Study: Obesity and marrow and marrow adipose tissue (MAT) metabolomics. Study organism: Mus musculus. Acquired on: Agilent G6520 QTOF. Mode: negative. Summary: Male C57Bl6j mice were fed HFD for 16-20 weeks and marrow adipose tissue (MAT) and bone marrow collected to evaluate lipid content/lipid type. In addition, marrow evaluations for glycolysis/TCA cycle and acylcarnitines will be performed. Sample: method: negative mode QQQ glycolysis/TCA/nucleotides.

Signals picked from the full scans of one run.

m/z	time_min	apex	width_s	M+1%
235.923	16.84	7.8e2	27	-
673.344	16.86	1.1e3	40	-
396.867	16.87	1.9e3	42	-
637.343	16.87	1.1e3	29	-
445.240	16.87	9.5e2	16	-
330.927	16.89	1.7e3	38	-
233.063	16.89	1.1e3	20	-
304.068	16.89	8.7e2	7	-
111.008	16.89	8.3e2	8	-
275.112	16.89	8.2e2	24	-
219.090	16.89	7.7e2	13	-
671.337	16.91	1.3e3	190	-
464.269	16.91	9.8e2	43	-
291.090	16.92	1.7e3	22	-
473.270	16.92	1.4e3	70	-
119.019	16.92	9.2e2	26	-
203.092	16.92	9.1e2	9	-
546.315	16.92	8.7e2	31	-
464.275	16.92	8.3e2	17	-
399.102	16.94	2.3e3	10	-
191.021	16.94	1.4e3	20	-
205.072	16.94	1.3e3	14	-
253.018	16.94	1.1e3	16	-
191.051	16.94	1.1e3	10	-
272.887	16.94	8.7e2	18	-
517.283	16.96	1.6e3	96	-
329.091	16.96	1.3e3	17	-
729.361	16.96	8.5e2	129	-
504.294	16.97	1.4e3	33	-
460.235	16.97	1.1e3	57	-
434.298	16.97	9.7e2	88	-
516.291	16.97	9.5e2	40	-
332.916	16.97	9.3e2	24	-
211.058	16.99	2.0e3	11	-
486.256	16.99	1.4e3	27	-
502.267	16.99	1.2e3	23	-
161.045	16.99	1.2e3	14	-
291.096	16.99	1.1e3	12	-
313.910	16.99	1.0e3	68	-
219.086	16.99	9.0e2	23	-
145.050	17.01	1.0e3	16	-
471.256	17.02	9.6e2	7	-
419.215	17.04	9.8e2	36	-
532.316	17.04	9.4e2	41	-
474.844	17.04	7.9e2	33	-
110.988	17.06	2.0e3	7	-
326.025	17.06	9.7e2	28	-
447.271	17.06	9.4e2	16	-
189.077	17.06	9.2e2	7	-
166.976	17.06	8.6e2	7	-
187.098	17.07	2.3e3	17	19
530.323	17.07	1.3e3	20	-
248.048	17.07	1.0e3	13	-
313.908	17.07	1.0e3	7	-
663.349	17.07	9.0e2	16	-
718.095	17.07	8.9e2	9	-
259.922	17.07	8.7e2	13	-
477.270	17.07	8.6e2	35	-
389.120	17.07	8.6e2	10	-
445.245	17.07	8.2e2	6	-
505.282	17.09	1.6e3	99	-
173.080	17.09	1.1e3	23	-
168.989	17.11	1.4e3	28	-
473.274	17.11	1.2e3	23	-
163.026	17.11	1.1e3	12	-
193.042	17.11	9.6e2	8	-
572.081	17.11	8.4e2	11	-
514.298	17.11	7.8e2	15	-
295.069	17.12	1.7e3	9	-
297.826	17.12	1.0e3	16	-
177.041	17.15	1.4e3	25	-
191.022	17.15	1.2e3	9	-
337.905	17.15	8.8e2	9	-
540.056	17.19	1.0e3	16	-
491.272	17.19	8.8e2	23	-
257.823	17.20	1.2e3	9	-
542.073	17.20	9.0e2	17	-
99.009	17.22	1.1e3	13	-
637.347	17.22	8.7e2	19	-
138.999	17.24	1.7e3	10	-
316.967	17.24	8.8e2	11	-
671.336	17.27	1.0e3	38	-
154.993	17.29	2.0e3	10	-
332.946	17.29	8.2e2	6	-
190.975	17.30	1.7e3	10	-
159.012	17.30	1.1e3	9	-
241.003	17.30	8.9e2	11	-
174.970	17.32	1.3e3	8	-
198.955	17.32	1.2e3	8	-
74.026	17.32	9.5e2	15	-
192.978	17.32	9.0e2	13	-
579.331	17.32	7.9e2	70	-
331.948	17.34	2.4e3	12	-
313.007	17.35	1.5e3	9	-
586.088	17.35	9.5e2	8	-
211.001	17.35	8.0e2	8	-
585.078	17.37	2.4e3	10	-
710.124	17.37	1.5e3	8	-
572.080	17.37	1.1e3	5	-
724.063	17.39	1.2e3	7	-
